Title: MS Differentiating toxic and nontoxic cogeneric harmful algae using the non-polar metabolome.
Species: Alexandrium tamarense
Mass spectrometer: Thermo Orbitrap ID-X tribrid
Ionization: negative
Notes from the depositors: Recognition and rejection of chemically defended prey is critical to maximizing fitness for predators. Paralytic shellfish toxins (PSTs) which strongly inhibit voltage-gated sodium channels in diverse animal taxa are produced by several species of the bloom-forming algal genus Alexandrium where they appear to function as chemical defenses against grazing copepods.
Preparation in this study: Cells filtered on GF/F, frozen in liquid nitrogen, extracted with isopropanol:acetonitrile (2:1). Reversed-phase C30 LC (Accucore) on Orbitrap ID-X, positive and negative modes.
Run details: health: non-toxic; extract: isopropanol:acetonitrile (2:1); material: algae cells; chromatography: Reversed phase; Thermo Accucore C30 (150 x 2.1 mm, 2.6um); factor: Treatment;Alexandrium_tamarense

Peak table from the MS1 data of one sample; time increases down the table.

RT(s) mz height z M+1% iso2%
52 527.139 1.3e5 - - -
52 467.170 1.3e5 - - -
52 255.124 1.2e5 - - -
52 467.160 1.2e5 - - -
52 381.155 1.2e5 - - -
52 421.200 1.2e5 - - -
52 347.126 1.2e5 - - -
52 439.130 1.2e5 - - -
52 401.174 1.1e5 - - -
52 249.114 1.1e5 - - -
52 459.112 1.1e5 - - -
52 377.173 1.0e5 - - -
52 463.211 1.0e5 - - -
52 251.129 1.0e5 - - -
52 181.087 9.8e4 - - -
52 539.146 9.8e4 - - -
52 793.321 9.5e4 - - -
52 163.897 9.0e4 - - -
52 303.082 8.9e4 - - -
52 485.232 8.8e4 - - -
52 403.134 8.8e4 - - -
52 413.137 8.2e4 - - -
53 363.121 3.5e5 - - -
53 311.150 3.0e5 - - -
53 403.153 3.0e5 - - -
53 483.149 2.9e5 - - -
53 407.129 2.9e5 - - -
53 309.135 2.7e5 - - -
53 493.186 2.5e5 - - -
53 353.160 2.4e5 - - -
53 331.095 2.3e5 - - -
53 545.131 2.2e5 - - -
53 535.152 2.1e5 - - -
53 431.171 2.1e5 - - -
53 421.164 2.1e5 - - -
53 433.145 2.1e5 - - -
53 337.166 2.0e5 - - -
53 351.145 2.0e5 - - -
53 467.154 1.9e5 - - -
53 157.863 1.9e5 - - -
